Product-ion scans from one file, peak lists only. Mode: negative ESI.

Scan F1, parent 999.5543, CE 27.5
{71.0125, 12.4}
{89.0232, 9.8}
{101.0232, 9.7}
{111.0804, 9.2}
{197.1177, 44.8}
{211.1334, 7.7}
{291.1968, 20.4}
{309.2072, 100.0}
{397.1350, 22.2}
{415.1457, 15.2}

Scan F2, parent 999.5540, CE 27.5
{71.0125, 12.1}
{89.0232, 10.2}
{97.0283, 5.4}
{101.0232, 8.7}
{111.0804, 6.5}
{197.1176, 29.1}
{291.1966, 33.6}
{309.2070, 100.0}
{397.1349, 25.0}
{415.1457, 12.6}

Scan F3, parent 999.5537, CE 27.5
{71.0126, 26.1}
{73.0282, 5.7}
{75.0075, 9.0}
{85.0283, 15.7}
{87.0075, 8.4}
{89.0232, 6.8}
{99.0076, 10.5}
{101.0232, 9.9}
{113.0234, 8.8}
{999.5538, 100.0}

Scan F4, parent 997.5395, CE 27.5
{70.0962, 7.1}
{71.0125, 26.9}
{73.0282, 7.0}
{75.0073, 9.0}
{85.0282, 16.4}
{87.0077, 12.2}
{99.0076, 17.7}
{113.0234, 9.7}
{131.0342, 7.9}
{997.5383, 100.0}

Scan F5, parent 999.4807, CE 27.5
{88.9868, 100.0}
{909.4852, 16.7}

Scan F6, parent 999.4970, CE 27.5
{71.0124, 10.4}
{96.9591, 16.1}
{149.0236, 25.7}
{164.0471, 16.1}
{176.0104, 11.0}
{190.0265, 29.4}
{191.0341, 15.5}
{205.0499, 18.9}
{223.0608, 14.9}
{999.4957, 100.0}

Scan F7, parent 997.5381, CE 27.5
{71.0126, 23.8}
{73.0282, 5.5}
{75.0075, 9.9}
{85.0283, 15.2}
{87.0076, 8.9}
{99.0076, 13.4}
{113.0234, 8.9}
{131.0340, 7.4}
{143.0341, 4.8}
{997.5383, 100.0}

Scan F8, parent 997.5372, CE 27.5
{71.0125, 24.0}
{89.0232, 21.7}
{131.0452, 28.2}
{197.1176, 40.8}
{289.1808, 63.7}
{291.1965, 37.6}
{307.1914, 64.4}
{309.2070, 100.0}
{397.1348, 45.9}
{415.1458, 23.8}

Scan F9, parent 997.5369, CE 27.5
{71.0126, 23.6}
{89.0232, 20.0}
{197.1177, 55.7}
{209.1179, 15.0}
{289.1811, 49.7}
{291.1968, 19.6}
{307.1917, 46.5}
{309.2072, 100.0}
{397.1353, 34.0}
{415.1454, 19.7}

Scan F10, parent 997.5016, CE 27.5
{71.0125, 43.9}
{75.0074, 16.4}
{85.0282, 33.0}
{87.0075, 19.5}
{99.0076, 22.0}
{113.0234, 18.9}
{131.0339, 13.6}
{953.5119, 100.0}
{954.5140, 18.8}
{997.5034, 66.1}

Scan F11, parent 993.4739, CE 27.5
{79.9561, 5.3}
{96.9589, 100.0}

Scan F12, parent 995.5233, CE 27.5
{71.0125, 25.5}
{75.0074, 10.1}
{85.0282, 16.3}
{87.0076, 9.1}
{89.0232, 6.6}
{99.0076, 11.8}
{101.0232, 9.5}
{113.0233, 10.6}
{951.5012, 6.5}
{995.5218, 100.0}

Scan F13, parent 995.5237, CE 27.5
{71.0126, 24.2}
{75.0075, 10.4}
{85.0283, 13.3}
{87.0076, 10.3}
{99.0076, 10.3}
{101.0232, 8.1}
{113.0233, 10.7}
{143.0341, 5.2}
{951.4977, 7.4}
{995.5226, 100.0}

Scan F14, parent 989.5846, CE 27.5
{75.0075, 13.1}
{85.0283, 12.4}
{113.0233, 8.1}
{661.3594, 100.0}
{662.3628, 10.6}

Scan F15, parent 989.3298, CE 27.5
{151.0028, 4.7}
{227.0344, 37.3}
{229.0497, 4.0}
{255.0297, 78.2}
{256.0360, 7.6}
{284.0325, 100.0}
{285.0397, 31.3}
{739.2097, 29.5}
{989.3289, 33.1}

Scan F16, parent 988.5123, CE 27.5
{71.0126, 12.7}
{75.0075, 6.2}
{85.0283, 10.3}
{87.0076, 4.9}
{89.0231, 4.8}
{99.0076, 5.8}
{101.0232, 7.6}
{113.0233, 6.8}
{925.5168, 100.0}
{926.5202, 17.4}

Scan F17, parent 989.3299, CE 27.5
{151.0027, 5.3}
{227.0345, 39.3}
{255.0297, 80.7}
{256.0361, 7.9}
{284.0326, 100.0}
{285.0398, 29.7}
{739.2094, 29.2}
{989.3297, 29.6}

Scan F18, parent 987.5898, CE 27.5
{195.1383, 9.0}
{293.2122, 7.2}
{311.2227, 100.0}
{312.2261, 6.5}
{397.1346, 5.5}

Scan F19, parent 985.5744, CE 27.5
{71.0125, 16.2}
{85.0283, 9.5}
{89.0232, 14.3}
{101.0232, 12.8}
{171.1018, 16.0}
{211.1333, 11.4}
{277.2172, 28.5}
{327.2176, 100.0}
{397.1349, 44.8}
{415.1456, 15.9}

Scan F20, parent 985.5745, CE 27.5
{71.0126, 11.7}
{85.0283, 9.8}
{89.0232, 10.3}
{171.1019, 29.5}
{211.1335, 10.9}
{277.2173, 18.8}
{309.2073, 12.1}
{327.2177, 100.0}
{397.1352, 22.2}
{415.1460, 14.3}

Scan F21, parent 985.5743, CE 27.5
{277.2170, 7.6}
{291.1966, 24.2}
{309.2069, 100.0}
{310.2104, 6.6}
{397.1349, 12.6}
{415.1453, 4.4}

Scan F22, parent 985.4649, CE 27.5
{71.0126, 44.2}
{72.9918, 100.0}
{85.0282, 14.2}
{89.0232, 25.3}
{101.0232, 9.7}
{113.0233, 23.4}
{133.0133, 10.5}
{337.0775, 10.4}
{355.0879, 8.9}
{985.4654, 95.7}

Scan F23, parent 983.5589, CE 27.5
{71.0126, 17.7}
{89.0232, 13.7}
{101.0233, 13.0}
{195.1383, 8.0}
{197.1178, 29.4}
{291.1966, 22.1}
{293.2123, 100.0}
{309.2072, 76.7}
{397.1350, 35.7}
{415.1459, 20.3}

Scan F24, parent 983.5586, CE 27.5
{71.0126, 19.0}
{89.0232, 19.1}
{101.0232, 14.5}
{111.0805, 10.6}
{197.1177, 43.6}
{291.1969, 16.9}
{293.2123, 100.0}
{309.2071, 92.1}
{397.1350, 39.3}
{415.1456, 22.9}

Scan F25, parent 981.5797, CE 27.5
{71.0126, 5.3}
{84.0204, 5.5}
{97.0648, 5.6}
{171.1019, 18.6}
{193.1228, 8.7}
{225.1493, 12.0}
{243.1600, 4.7}
{341.2332, 100.0}
{342.2363, 7.2}
{621.3278, 9.9}

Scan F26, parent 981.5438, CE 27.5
{71.0126, 19.9}
{89.0232, 16.1}
{96.9589, 18.2}
{101.0232, 13.5}
{245.1909, 8.3}
{289.1811, 47.1}
{293.2123, 100.0}
{307.1914, 40.7}
{397.1351, 33.3}
{415.1459, 15.4}

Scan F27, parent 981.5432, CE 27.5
{71.0126, 18.2}
{89.0232, 14.0}
{101.0233, 12.8}
{111.0806, 12.4}
{197.1178, 22.2}
{291.1966, 100.0}
{309.2073, 64.2}
{397.1348, 35.7}
{415.1465, 12.7}
{689.3384, 8.6}

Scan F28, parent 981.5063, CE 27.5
{71.0126, 30.3}
{75.0075, 13.4}
{85.0283, 20.4}
{87.0076, 11.7}
{99.0076, 15.5}
{113.0234, 13.6}
{131.0340, 12.0}
{937.5170, 100.0}
{938.5199, 18.6}
{981.5071, 18.6}

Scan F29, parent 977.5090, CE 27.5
{71.0125, 59.6}
{80.9155, 20.1}
{85.0282, 38.6}
{99.0075, 20.4}
{113.0234, 21.0}
{895.5063, 100.0}
{917.4869, 97.1}
{918.4907, 18.6}
{961.4775, 26.6}
{977.5108, 22.1}

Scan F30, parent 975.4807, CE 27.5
{150.0677, 100.0}
{163.0755, 88.6}
{179.1069, 68.3}
{623.4163, 41.1}
{641.4268, 37.8}
{682.4290, 57.3}
{683.4376, 86.7}
{827.4799, 48.5}
{845.4905, 35.1}
{887.5019, 70.7}

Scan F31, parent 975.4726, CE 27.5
{71.0126, 17.0}
{75.0075, 5.6}
{85.0283, 10.5}
{87.0077, 4.9}
{89.0232, 5.2}
{99.0076, 9.2}
{101.0232, 7.0}
{113.0234, 7.1}
{939.4963, 100.0}
{940.4979, 17.2}

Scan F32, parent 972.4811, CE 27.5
{71.0126, 14.9}
{75.0075, 6.2}
{85.0283, 9.2}
{87.0076, 5.3}
{99.0077, 7.2}
{113.0234, 7.0}
{131.0338, 5.0}
{613.3728, 5.2}
{909.4858, 100.0}
{910.4898, 17.0}

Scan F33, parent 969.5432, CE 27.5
{71.0126, 28.9}
{73.0283, 6.6}
{75.0075, 14.1}
{85.0283, 20.7}
{87.0075, 11.4}
{99.0076, 12.6}
{113.0233, 11.3}
{131.0340, 9.7}
{143.0342, 6.2}
{969.5441, 100.0}

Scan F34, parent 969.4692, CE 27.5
{71.0125, 20.8}
{75.0075, 10.4}
{85.0283, 7.8}
{89.0232, 8.7}
{99.0076, 17.8}
{101.0232, 9.2}
{113.0234, 8.5}
{469.3329, 7.8}
{807.4171, 11.2}
{969.4702, 100.0}

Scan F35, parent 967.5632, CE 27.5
{71.0126, 21.9}
{89.0232, 18.1}
{101.0232, 15.7}
{113.0233, 9.4}
{197.1177, 24.1}
{277.2172, 59.5}
{291.1967, 30.3}
{309.2071, 100.0}
{397.1349, 49.7}
{415.1460, 17.2}

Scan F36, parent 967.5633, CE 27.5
{71.0126, 24.0}
{89.0232, 22.3}
{101.0232, 21.0}
{113.0233, 10.3}
{165.1277, 10.6}
{235.0820, 10.8}
{277.2172, 61.2}
{291.1967, 33.9}
{397.1349, 100.0}
{415.1457, 34.3}

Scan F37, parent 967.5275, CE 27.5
{71.0125, 28.3}
{73.0282, 6.5}
{75.0074, 10.3}
{85.0282, 15.3}
{87.0075, 7.8}
{89.0231, 7.1}
{99.0076, 10.8}
{101.0232, 11.5}
{113.0234, 9.5}
{967.5270, 100.0}

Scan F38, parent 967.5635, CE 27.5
{71.0126, 8.1}
{89.0232, 6.8}
{101.0232, 5.7}
{195.1384, 7.8}
{223.1335, 5.3}
{275.2016, 6.0}
{293.2122, 100.0}
{294.2155, 5.3}
{397.1349, 17.0}
{415.1457, 8.9}

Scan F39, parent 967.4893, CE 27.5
{71.0125, 10.2}
{183.1381, 11.1}
{223.1311, 21.5}
{249.1105, 100.0}
{267.1212, 24.2}
{275.2022, 7.9}
{293.2122, 61.1}
{397.1355, 15.1}
{629.2431, 13.7}
{647.2524, 11.0}

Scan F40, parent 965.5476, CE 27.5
{71.0125, 40.4}
{89.0232, 30.8}
{101.0232, 25.7}
{171.1018, 39.8}
{249.1489, 18.6}
{277.2172, 100.0}
{289.1811, 59.8}
{307.1911, 74.7}
{397.1347, 77.9}
{415.1450, 20.5}

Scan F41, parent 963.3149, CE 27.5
{151.0027, 5.6}
{227.0345, 42.4}
{255.0297, 84.7}
{256.0362, 9.4}
{284.0327, 100.0}
{285.0398, 27.7}
{903.2939, 4.9}
{963.3136, 37.8}

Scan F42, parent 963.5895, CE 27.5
{71.0125, 17.4}
{85.0282, 10.9}
{89.0232, 17.2}
{101.0233, 15.2}
{171.1017, 26.7}
{211.1336, 10.9}
{255.2327, 38.9}
{327.2176, 100.0}
{397.1349, 57.0}
{415.1460, 16.5}

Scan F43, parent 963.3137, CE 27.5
{151.0028, 4.5}
{227.0345, 46.0}
{255.0296, 86.7}
{256.0356, 9.1}
{284.0326, 100.0}
{285.0395, 25.0}
{739.2098, 6.2}
{903.2933, 5.2}
{963.3135, 47.6}

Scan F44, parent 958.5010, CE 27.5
{71.0126, 18.9}
{75.0075, 8.2}
{85.0282, 12.7}
{87.0076, 5.9}
{99.0075, 7.4}
{113.0233, 7.0}
{131.0340, 6.5}
{143.0343, 4.8}
{895.5057, 100.0}
{896.5088, 16.5}

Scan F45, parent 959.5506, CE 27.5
{78.9578, 5.0}
{110.9842, 4.2}
{185.0214, 4.3}
{277.2173, 100.0}
{278.2208, 5.8}
{445.2361, 37.0}

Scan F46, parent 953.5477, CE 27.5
{71.0126, 36.1}
{73.0282, 12.7}
{75.0075, 19.8}
{85.0284, 19.8}
{87.0074, 10.8}
{99.0076, 15.3}
{99.9247, 10.9}
{113.0235, 12.9}
{116.9275, 94.5}
{953.5480, 100.0}

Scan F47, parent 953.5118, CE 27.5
{71.0126, 36.7}
{73.0282, 9.2}
{75.0076, 16.3}
{85.0282, 27.5}
{87.0076, 16.2}
{99.0077, 16.2}
{113.0234, 17.6}
{131.0339, 11.6}
{143.0340, 8.9}
{953.5105, 100.0}

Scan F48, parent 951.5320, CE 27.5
{71.0125, 32.6}
{73.0284, 7.8}
{75.0076, 12.7}
{85.0283, 18.1}
{87.0075, 8.6}
{89.0231, 7.8}
{99.0076, 10.7}
{101.0234, 13.2}
{113.0231, 11.8}
{951.5317, 100.0}

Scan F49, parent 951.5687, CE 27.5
{71.0126, 21.0}
{89.0232, 14.4}
{101.0232, 13.9}
{113.0233, 8.0}
{275.2016, 17.0}
{277.2172, 54.7}
{293.2123, 100.0}
{294.2157, 7.1}
{397.1351, 39.0}
{415.1454, 12.6}

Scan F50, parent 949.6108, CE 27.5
{71.0125, 13.8}
{89.0232, 13.0}
{101.0232, 11.1}
{195.1384, 15.6}
{255.2328, 34.7}
{277.2173, 15.6}
{295.2279, 100.0}
{296.2317, 7.3}
{397.1351, 58.9}
{415.1458, 18.3}

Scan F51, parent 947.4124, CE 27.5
{71.0126, 84.8}
{73.0283, 30.3}
{85.0283, 29.9}
{89.0232, 37.5}
{101.0233, 54.2}
{113.0232, 37.5}
{189.1283, 22.5}
{369.1919, 54.3}
{387.2020, 58.7}
{429.2128, 100.0}

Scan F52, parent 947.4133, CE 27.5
{71.0125, 88.3}
{73.0282, 43.1}
{83.0126, 22.3}
{85.0283, 30.4}
{89.0233, 50.7}
{101.0233, 86.9}
{113.0234, 38.3}
{161.0446, 33.3}
{387.2028, 88.1}
{429.2128, 100.0}

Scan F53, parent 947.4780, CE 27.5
{71.0126, 26.7}
{73.0282, 7.4}
{75.0075, 12.2}
{85.0283, 18.3}
{87.0076, 9.4}
{99.0076, 10.4}
{113.0233, 13.4}
{131.0338, 9.6}
{911.5007, 100.0}
{912.5045, 20.6}

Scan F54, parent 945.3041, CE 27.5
{151.0028, 4.4}
{227.0347, 44.8}
{255.0299, 88.9}
{256.0356, 8.6}
{284.0327, 100.0}
{285.0395, 21.5}
{739.2082, 10.9}
{901.3132, 33.4}
{902.3250, 6.5}
{945.3008, 12.4}

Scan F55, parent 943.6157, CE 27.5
{75.0074, 16.3}
{85.0280, 11.3}
{113.0233, 6.3}
{631.3847, 100.0}
{632.3876, 12.0}

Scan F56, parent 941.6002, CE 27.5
{75.0075, 16.1}
{85.0283, 14.3}
{113.0234, 8.0}
{631.3851, 100.0}
{632.3888, 14.2}

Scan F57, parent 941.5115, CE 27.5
{71.0125, 25.4}
{80.9639, 11.1}
{89.0231, 16.0}
{101.0230, 13.3}
{113.0233, 10.3}
{116.9275, 19.1}
{223.1335, 100.0}
{277.2173, 70.5}
{397.1347, 60.1}
{415.1451, 11.4}

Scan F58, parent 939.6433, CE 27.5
{134.0365, 4.8}
{150.0313, 9.6}
{160.0160, 8.8}
{165.0548, 7.6}
{175.0394, 11.1}
{193.0498, 4.6}
{195.0651, 5.8}
{337.0924, 12.0}
{533.1653, 6.6}
{939.6418, 100.0}

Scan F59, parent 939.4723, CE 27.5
{71.0125, 27.0}
{89.0231, 17.6}
{101.0233, 17.9}
{201.1124, 86.0}
{209.1176, 79.7}
{227.1284, 49.7}
{277.2174, 100.0}
{379.1241, 18.9}
{397.1351, 82.5}
{939.4647, 46.0}

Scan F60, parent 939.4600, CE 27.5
{71.0126, 28.5}
{73.0283, 6.6}
{75.0076, 7.2}
{85.0282, 14.3}
{87.0076, 9.1}
{96.9589, 6.4}
{99.0076, 15.9}
{113.0233, 11.9}
{131.0339, 6.4}
{939.4612, 100.0}

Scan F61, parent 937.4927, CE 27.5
{80.9640, 6.5}
{99.9246, 12.3}
{116.9274, 100.0}
{117.9276, 6.3}
{211.1330, 13.5}
{277.2165, 7.6}
{397.1352, 6.6}

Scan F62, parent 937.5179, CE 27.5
{71.0126, 39.3}
{73.0282, 10.5}
{75.0075, 18.1}
{85.0283, 25.3}
{87.0075, 12.1}
{99.0077, 15.4}
{101.0232, 7.9}
{113.0234, 13.7}
{131.0340, 12.0}
{937.5150, 100.0}

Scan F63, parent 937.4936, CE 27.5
{71.0126, 23.5}
{79.9559, 17.9}
{80.9639, 33.7}
{116.9276, 100.0}
{211.1334, 100.0}
{277.2169, 60.8}
{397.1363, 46.3}
{762.3847, 12.9}
{763.3926, 12.6}
{869.4898, 11.4}

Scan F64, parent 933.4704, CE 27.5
{71.0125, 21.0}
{96.9587, 12.1}
{99.0074, 16.4}
{101.0232, 12.1}
{163.1118, 12.7}
{181.1230, 16.0}
{207.1020, 28.8}
{225.1132, 39.7}
{243.1238, 21.2}
{933.4694, 100.0}

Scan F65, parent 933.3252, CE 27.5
{71.0125, 7.9}
{85.0283, 8.3}
{113.0233, 10.9}
{134.0364, 22.2}
{193.0499, 13.9}
{249.0613, 9.3}
{267.0715, 27.1}
{443.1194, 100.0}
{444.1230, 8.8}
{445.2080, 5.7}

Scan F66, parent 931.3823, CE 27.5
{71.0125, 19.3}
{75.0075, 14.1}
{85.0283, 15.4}
{99.0076, 13.8}
{113.0236, 14.7}
{117.0334, 21.0}
{119.0491, 39.9}
{145.0286, 100.0}
{163.0392, 25.2}
{887.3917, 81.6}

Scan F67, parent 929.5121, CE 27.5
{71.0126, 21.9}
{89.0232, 12.8}
{101.0232, 14.4}
{113.0233, 7.8}
{183.1385, 7.3}
{211.1334, 100.0}
{277.2173, 59.2}
{379.1239, 9.8}
{397.1351, 43.1}
{415.1453, 8.5}

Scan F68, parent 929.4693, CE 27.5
{71.0126, 25.8}
{75.0075, 12.8}
{85.0282, 17.5}
{87.0076, 11.1}
{89.0231, 6.2}
{99.0076, 9.5}
{113.0232, 10.2}
{131.0340, 9.8}
{893.4905, 100.0}
{894.4911, 19.6}

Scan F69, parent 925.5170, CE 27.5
{71.0126, 35.3}
{73.0282, 10.5}
{75.0075, 13.0}
{85.0283, 19.8}
{87.0075, 10.7}
{89.0232, 8.4}
{99.0076, 13.4}
{101.0232, 13.9}
{113.0234, 12.3}
{925.5167, 100.0}

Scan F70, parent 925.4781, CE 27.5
{71.0125, 37.2}
{75.0074, 8.8}
{85.0283, 17.5}
{89.0232, 9.2}
{99.0076, 16.4}
{101.0233, 14.8}
{113.0234, 10.9}
{131.0340, 12.6}
{191.0548, 5.8}
{925.4829, 100.0}

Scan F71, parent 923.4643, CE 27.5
{71.0126, 28.3}
{75.0074, 7.0}
{85.0282, 17.2}
{87.0074, 8.9}
{99.0076, 19.4}
{113.0235, 7.4}
{131.0339, 7.1}
{469.3326, 8.0}
{627.3502, 6.1}
{923.4648, 100.0}

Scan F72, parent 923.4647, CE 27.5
{71.0126, 26.5}
{73.0282, 6.4}
{75.0075, 9.1}
{85.0283, 16.4}
{87.0076, 10.0}
{99.0076, 18.9}
{113.0234, 9.6}
{131.0338, 6.5}
{627.3538, 9.2}
{923.4653, 100.0}

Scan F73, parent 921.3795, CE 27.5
{96.9589, 100.0}

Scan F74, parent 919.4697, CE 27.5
{71.0126, 30.3}
{75.0074, 15.3}
{85.0283, 11.2}
{89.0232, 11.0}
{97.0283, 5.0}
{99.0076, 16.0}
{101.0233, 13.6}
{113.0233, 10.2}
{125.0235, 12.1}
{919.4703, 100.0}

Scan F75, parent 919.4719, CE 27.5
{71.0126, 11.8}
{78.9846, 7.4}
{79.9561, 24.8}
{80.9639, 85.3}
{94.9797, 19.5}
{148.9904, 7.6}
{152.9854, 7.5}
{164.9854, 14.9}
{225.0068, 23.1}
{919.4733, 100.0}

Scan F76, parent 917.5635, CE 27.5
{87.0076, 6.0}
{96.9588, 7.7}
{121.1011, 12.1}
{171.1019, 35.9}
{275.2015, 69.6}
{276.2054, 5.0}
{293.2122, 100.0}
{294.2157, 6.8}
{623.3453, 9.2}

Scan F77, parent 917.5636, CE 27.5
{195.1384, 6.2}
{223.1335, 5.9}
{293.2122, 100.0}
{294.2155, 7.4}

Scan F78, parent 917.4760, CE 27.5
{71.0125, 19.1}
{99.0077, 14.1}
{101.0231, 14.3}
{207.1021, 26.2}
{209.1176, 18.5}
{225.1129, 38.8}
{243.1238, 21.6}
{291.1965, 16.1}
{397.1359, 14.5}
{917.4750, 100.0}

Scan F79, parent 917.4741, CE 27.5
{71.0126, 31.3}
{89.0232, 23.2}
{101.0233, 22.8}
{113.0232, 13.9}
{125.0233, 13.0}
{169.1225, 90.3}
{171.1019, 25.3}
{277.2174, 100.0}
{379.1245, 29.5}
{397.1353, 64.4}

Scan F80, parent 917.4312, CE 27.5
{71.0124, 17.8}
{87.0076, 24.4}
{112.9868, 19.7}
{115.0026, 12.7}
{142.9978, 27.0}
{174.0161, 31.6}
{175.0240, 25.5}
{211.1334, 61.8}
{277.2173, 100.0}
{397.1361, 12.3}

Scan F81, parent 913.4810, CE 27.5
{71.0126, 26.8}
{75.0075, 16.2}
{83.0126, 4.1}
{85.0282, 14.2}
{89.0233, 8.1}
{95.0127, 4.2}
{99.0076, 15.1}
{101.0233, 12.6}
{113.0233, 10.2}
{913.4810, 100.0}

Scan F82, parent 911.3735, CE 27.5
{99.9247, 11.3}
{116.9275, 100.0}

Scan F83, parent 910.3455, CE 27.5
{128.0342, 4.5}
{272.0886, 4.4}
{476.1679, 7.2}
{477.1754, 4.8}
{517.2275, 4.1}
{535.1815, 11.4}
{605.2183, 11.0}
{637.2490, 100.0}
{638.2530, 16.3}

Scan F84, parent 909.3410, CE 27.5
{65.0019, 9.2}
{83.0126, 4.3}
{107.0128, 17.2}
{125.0234, 5.2}
{135.0442, 61.8}
{151.0027, 100.0}
{287.0562, 66.6}
{449.1088, 77.4}
{450.1138, 5.3}

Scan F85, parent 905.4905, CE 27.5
{71.0125, 24.8}
{75.0075, 13.1}
{85.0283, 9.4}
{89.0232, 11.2}
{95.0126, 4.6}
{99.0076, 13.1}
{101.0232, 11.6}
{113.0233, 9.4}
{125.0233, 6.0}
{905.4904, 100.0}

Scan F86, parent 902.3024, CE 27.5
{74.0235, 14.1}
{96.9589, 8.9}
{99.0552, 10.8}
{128.0343, 31.6}
{143.0453, 43.2}
{160.0065, 11.9}
{254.0782, 10.6}
{272.0890, 18.9}
{288.0659, 8.2}
{306.0767, 100.0}

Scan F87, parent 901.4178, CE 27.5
{71.0126, 10.9}
{75.0075, 18.2}
{85.0283, 22.7}
{96.9589, 16.0}
{113.0233, 17.9}
{211.1336, 6.3}
{631.3828, 7.6}
{653.3671, 100.0}
{654.3686, 15.7}
{671.3767, 16.0}

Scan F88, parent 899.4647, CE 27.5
{71.0126, 10.4}
{101.0232, 7.1}
{197.1175, 17.7}
{211.1334, 40.8}
{213.1495, 6.7}
{241.1442, 23.5}
{253.0922, 9.2}
{277.2173, 100.0}
{737.4489, 14.1}
{899.4642, 39.1}

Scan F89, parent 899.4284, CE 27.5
{71.0126, 65.5}
{73.0282, 16.5}
{85.0283, 31.3}
{89.0232, 15.6}
{101.0232, 43.6}
{113.0234, 25.7}
{161.0448, 17.5}
{677.3542, 22.7}
{839.4068, 100.0}
{840.4094, 22.2}

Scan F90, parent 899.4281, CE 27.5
{71.0127, 8.7}
{75.0076, 5.1}
{85.0283, 6.2}
{88.9868, 100.0}
{96.9588, 4.0}
{99.0075, 6.1}
{113.0233, 6.1}
{809.4335, 66.4}
{810.4367, 12.5}

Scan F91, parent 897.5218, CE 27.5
{71.0125, 8.9}
{80.9640, 16.4}
{97.0281, 9.7}
{171.1023, 9.5}
{197.1178, 13.8}
{209.1178, 13.5}
{253.0924, 19.7}
{277.2169, 18.4}
{291.1965, 50.6}
{309.2071, 100.0}

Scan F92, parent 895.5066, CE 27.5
{71.0126, 15.8}
{111.0803, 23.2}
{197.1180, 75.7}
{209.1177, 23.4}
{211.1334, 16.1}
{253.0931, 33.1}
{289.1812, 80.0}
{291.1967, 42.0}
{307.1917, 91.3}
{309.2072, 100.0}

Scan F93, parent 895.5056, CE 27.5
{71.0124, 13.3}
{97.0281, 11.6}
{171.1014, 10.4}
{209.1175, 19.3}
{245.1912, 11.9}
{253.0935, 23.5}
{289.1808, 75.1}
{291.1965, 61.8}
{307.1914, 74.7}
{309.2070, 100.0}

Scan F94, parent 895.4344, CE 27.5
{71.0126, 14.9}
{197.1177, 34.6}
{209.1180, 14.0}
{253.0928, 20.6}
{277.2173, 100.0}
{289.1811, 39.5}
{291.1965, 19.0}
{307.1921, 36.3}
{309.2073, 44.8}
{833.4298, 15.2}

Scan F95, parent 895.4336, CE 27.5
{71.0125, 29.0}
{225.1133, 21.2}
{227.1280, 34.8}
{239.1284, 31.2}
{253.0931, 23.5}
{277.2173, 100.0}
{289.1809, 23.5}
{307.1917, 24.4}
{309.2077, 32.8}
{833.4329, 25.0}

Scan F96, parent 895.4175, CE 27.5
{71.0125, 100.0}
{89.0233, 20.5}
{101.0232, 23.4}
{109.0648, 15.3}
{207.1020, 39.0}
{209.1180, 13.3}
{211.1334, 69.8}
{225.1127, 28.7}
{397.1346, 23.8}
{817.3844, 16.8}

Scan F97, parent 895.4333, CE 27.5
{71.0126, 27.9}
{221.1181, 19.3}
{225.1123, 14.9}
{227.1285, 20.7}
{237.1127, 15.0}
{239.1285, 48.3}
{277.2173, 100.0}
{821.4316, 15.8}
{833.4329, 22.7}
{851.4412, 17.6}

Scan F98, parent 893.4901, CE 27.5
{125.0962, 8.3}
{163.1121, 9.8}
{185.1175, 9.6}
{191.1433, 11.2}
{209.1176, 25.2}
{245.1902, 23.4}
{253.0922, 14.9}
{289.1810, 100.0}
{290.1848, 8.8}
{307.1915, 83.1}

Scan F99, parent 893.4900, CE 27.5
{71.0126, 34.3}
{73.0283, 8.9}
{75.0076, 15.9}
{85.0283, 22.3}
{87.0076, 11.0}
{99.0077, 14.3}
{101.0232, 7.5}
{113.0233, 11.3}
{131.0341, 12.8}
{893.4905, 100.0}

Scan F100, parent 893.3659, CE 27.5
{96.9589, 100.0}
{98.9547, 27.6}
{98.9629, 4.0}
{99.9246, 7.5}
{115.9196, 7.4}
{116.9275, 18.9}
{893.3624, 9.4}

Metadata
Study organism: Sesbania cannabina
MS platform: Q Exactive
Project: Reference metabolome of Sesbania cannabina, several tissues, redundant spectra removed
